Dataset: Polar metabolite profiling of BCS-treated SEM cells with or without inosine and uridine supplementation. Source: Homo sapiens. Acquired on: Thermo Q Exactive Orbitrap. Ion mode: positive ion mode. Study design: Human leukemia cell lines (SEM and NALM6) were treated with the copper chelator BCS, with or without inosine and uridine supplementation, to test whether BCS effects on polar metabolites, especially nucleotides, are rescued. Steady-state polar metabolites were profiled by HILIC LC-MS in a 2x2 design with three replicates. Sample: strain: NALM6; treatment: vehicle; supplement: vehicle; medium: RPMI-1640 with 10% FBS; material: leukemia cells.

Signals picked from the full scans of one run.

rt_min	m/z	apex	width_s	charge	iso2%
12.23	710.363	3.2e5	105	-	-
12.23	445.098	1.3e5	17	-	-
12.23	411.057	7.5e4	14	-	-
12.25	446.094	4.8e5	17	1	-
12.25	451.050	1.2e5	17	-	-
12.25	377.011	7.2e4	18	-	-
12.27	621.568	2.7e5	61	-	-
12.27	339.055	2.4e5	14	-	-
12.29	621.317	3.7e5	86	-	-
12.29	988.469	1.5e5	6	-	-
12.29	70.065	5.4e4	20	-	-
12.31	988.706	2.1e5	7	-	-
12.31	115.087	1.8e5	23	-	-
12.33	116.071	7.7e5	30	1	-
12.33	243.158	1.8e5	23	2	-
12.33	449.337	1.0e5	252	-	-
12.33	386.092	6.6e4	12	-	-
12.34	987.704	5.3e4	18	-	-
12.36	621.192	2.7e5	69	-	-
12.36	470.114	6.0e4	55	-	-
12.36	933.500	5.3e4	8	-	-
12.36	191.164	4.5e4	15	-	-
12.38	988.529	1.5e5	11	-	-
12.38	477.368	8.2e4	192	-	-
12.38	380.082	6.7e4	18	-	-
12.38	159.157	5.0e4	54	-	-
12.40	363.055	1.3e5	18	-	-
12.40	385.037	1.1e5	17	-	-
12.40	598.068	4.9e4	12	-	-
12.40	405.009	4.8e4	10	-	-
12.40	442.085	4.5e4	10	-	-
12.42	988.587	1.7e5	10	-	-
12.42	546.968	1.2e5	26	-	-
12.42	118.089	1.1e5	32	-	-
12.42	710.649	8.7e4	80	-	-
12.42	160.097	5.3e4	65	-	-
12.42	401.011	4.8e4	12	-	-
12.44	586.993	3.0e5	21	1	17
12.44	988.942	1.2e5	17	-	-
12.44	933.666	1.1e5	21	-	-
12.44	351.055	7.7e4	29	-	-
12.44	118.091	4.9e4	32	-	-
12.46	988.647	2.0e5	18	-	-
12.46	563.977	1.4e5	23	-	-
12.46	567.947	9.0e4	29	-	-
12.46	373.037	8.9e4	18	-	-
12.46	933.835	8.4e4	24	-	-
12.46	377.119	6.2e4	11	-	-
12.48	988.764	1.8e5	6	-	-
12.48	621.067	1.4e5	7	-	-
12.48	152.057	1.3e5	33	-	-
12.48	562.993	1.2e5	26	-	-
12.48	368.082	1.1e5	20	-	-
12.48	933.722	1.1e5	24	-	-
12.48	933.889	9.2e4	11	-	-
12.48	988.352	9.0e4	25	-	-
12.48	643.935	4.8e4	23	-	-
12.50	545.965	5.1e5	23	-	-
12.50	988.411	1.4e5	26	-	-
12.50	933.611	9.0e4	17	3	-
12.50	347.071	7.2e4	11	-	-
12.52	237.170	5.4e4	62	-	-
12.54	233.027	5.4e4	13	-	-
12.54	383.217	4.5e4	12	-	-
12.58	989.002	8.7e4	20	-	-
12.60	933.777	8.8e4	31	-	-
12.60	144.138	4.6e4	39	-	-
12.64	455.080	9.2e4	13	-	-
12.64	305.268	4.8e4	35	-	-
12.66	144.102	2.4e5	28	-	-
12.68	331.029	2.6e5	17	1	-
12.68	988.823	1.3e5	6	-	-
12.68	348.055	4.8e4	11	-	-
12.70	371.021	6.8e5	19	1	-
12.70	386.995	1.3e5	18	-	-
12.70	200.128	4.5e4	82	-	-
12.72	356.082	1.0e5	14	-	-
12.72	712.219	6.9e4	29	-	-
12.74	393.003	1.3e5	18	-	-
12.76	161.128	5.7e5	28	1	-
12.76	175.090	4.8e4	39	-	-
12.78	490.971	6.4e4	19	-	-
12.78	172.982	6.0e4	22	-	-
12.86	118.090	5.2e4	21	-	-
12.88	158.118	5.1e4	109	-	-
12.90	338.071	6.5e4	20	-	-
12.90	100.039	5.1e4	135	-	-
12.90	444.031	4.7e4	42	-	-
12.94	157.080	2.2e5	119	-	-
12.94	343.027	4.7e4	14	-	-
12.96	188.176	2.7e5	345	-	-
12.96	234.982	1.0e5	14	-	-
12.96	618.323	7.7e4	22	-	-
12.96	216.632	6.7e4	20	-	-
12.96	377.011	5.8e4	24	-	-
13.00	621.944	5.9e4	27	-	-
13.00	266.172	5.2e4	62	-	-
13.00	118.090	5.0e4	41	-	-
13.02	485.990	7.2e4	18	-	-
13.04	339.055	2.1e5	15	-	-
